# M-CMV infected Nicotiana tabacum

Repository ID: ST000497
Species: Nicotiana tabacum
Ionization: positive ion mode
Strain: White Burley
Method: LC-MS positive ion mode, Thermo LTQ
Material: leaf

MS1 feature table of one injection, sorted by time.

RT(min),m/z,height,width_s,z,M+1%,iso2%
1.17,190.1,2.6e4,2,-,-,-
1.17,387.8,1.9e4,2,-,-,-
1.17,424.1,1.7e4,3,-,-,-
1.17,321.5,1.6e4,2,-,-,-
1.17,552.4,1.2e4,2,-,-,-
1.17,195.1,4.1e4,3,-,-,-
1.17,123.1,2.0e4,6,-,-,-
1.19,209.3,2.0e4,5,-,-,-
1.19,441.0,3.7e4,5,-,-,-
1.20,80.2,3.0e4,5,-,-,-
1.20,119.9,1.6e4,3,-,-,-
1.21,341.3,4.7e4,2,1,15,-
1.21,110.2,2.6e4,7,-,-,-
1.21,440.1,1.7e4,4,-,-,-
1.21,82.2,1.5e4,2,-,-,-
1.21,146.2,1.3e4,5,-,-,-
1.22,236.9,2.8e4,10,-,-,-
1.22,81.1,1.5e4,6,-,-,-
1.22,235.1,3.8e4,5,-,-,-
1.23,238.2,1.2e4,3,-,-,-
1.24,303.7,1.6e4,4,-,-,-
1.26,144.1,3.8e4,2,-,-,-
1.26,160.1,2.3e4,4,-,-,-
1.26,194.1,1.4e4,4,-,-,-
1.26,513.4,1.1e4,3,-,-,-
1.26,170.1,3.9e4,3,-,-,-
1.26,193.1,1.8e4,4,-,-,-
1.27,172.1,3.5e4,4,-,-,-
1.27,353.9,2.1e4,3,-,-,-
1.27,215.1,1.7e4,4,-,-,-
1.27,316.1,1.7e4,3,-,-,-
1.27,301.2,1.4e4,3,-,-,-
1.28,227.1,2.2e4,6,-,-,-
1.28,522.0,1.6e4,3,-,-,-
1.29,321.2,1.4e4,2,-,-,-
1.29,230.2,1.3e4,2,-,-,-
1.29,344.2,1.1e4,5,-,-,-
1.29,159.1,6.9e4,19,-,-,-
1.29,247.0,2.0e4,9,-,-,-
1.29,251.1,1.4e4,4,-,-,-
1.29,286.3,1.4e4,4,-,-,-
1.29,178.0,1.1e4,3,-,-,-
1.30,360.3,1.2e4,4,-,-,-
1.30,296.8,1.1e4,4,-,-,-
1.31,341.1,5.4e4,2,1,34,-
1.31,129.1,2.2e4,2,-,-,-
1.31,240.0,1.3e4,3,-,-,-
1.31,482.4,1.1e4,2,1,37,23
1.31,206.0,4.3e4,2,-,-,-
1.31,340.0,3.2e4,2,-,-,-
1.31,251.9,2.5e4,1,-,-,-
1.32,308.0,5.9e4,2,-,-,-
1.32,338.9,5.0e4,2,-,-,-
1.32,107.0,4.1e4,2,-,-,-
1.32,256.2,3.6e4,2,1,20,-
1.32,320.2,2.9e4,2,-,-,-
1.32,307.0,2.1e4,2,-,-,-
1.32,440.1,1.8e4,4,-,-,-
1.32,266.9,6.2e4,2,1,25,-
1.32,291.0,4.9e4,2,-,-,-
1.32,322.9,4.1e4,2,-,-,-
1.32,289.2,3.9e4,2,-,-,-
1.32,439.0,3.4e4,2,-,-,-
1.32,233.2,3.1e4,3,-,-,-
1.32,322.1,2.8e4,2,-,-,-
1.32,288.1,2.1e4,4,-,-,-
1.32,266.0,1.5e4,7,-,-,-
1.32,244.1,1.4e4,4,-,-,-
1.33,259.9,3.6e4,3,-,-,-
1.33,413.5,1.6e4,2,-,-,-
1.33,389.9,1.5e4,5,-,-,-
1.33,275.3,1.3e4,2,-,-,-
1.34,152.1,3.3e4,4,-,-,-
1.34,292.0,3.1e4,3,-,-,-
1.34,281.1,2.7e4,2,1,33,-
1.34,309.0,1.4e4,3,-,-,-
1.34,389.3,1.2e4,3,-,-,-
1.34,324.8,3.6e4,2,-,-,-
1.34,274.2,2.4e4,4,-,-,-
1.34,295.2,2.2e4,4,-,-,-
1.34,325.8,1.9e4,2,-,-,-
1.34,303.4,1.2e4,4,-,-,-
1.34,392.2,1.1e4,3,-,-,-
1.35,209.4,1.9e4,2,-,-,-
1.36,249.2,6.2e4,2,-,-,-
1.36,208.1,2.5e4,3,-,-,-
1.36,477.0,2.5e4,2,1,25,-
1.36,315.0,2.2e4,2,-,-,-
1.36,793.9,2.1e4,2,-,-,-
1.36,459.4,2.0e4,2,-,-,-
1.36,378.0,1.9e4,2,-,-,-
1.36,317.1,1.8e4,2,1,30,-
1.36,470.1,1.6e4,2,-,-,-
1.36,348.0,1.5e4,3,-,-,-
1.36,460.4,1.4e4,1,-,-,-
1.36,366.2,5.4e4,2,-,-,-
1.36,211.0,4.9e4,2,1,26,-
1.36,416.1,4.9e4,2,1,28,-
1.36,275.0,3.9e4,1,1,24,-
1.36,270.2,3.1e4,2,-,-,-
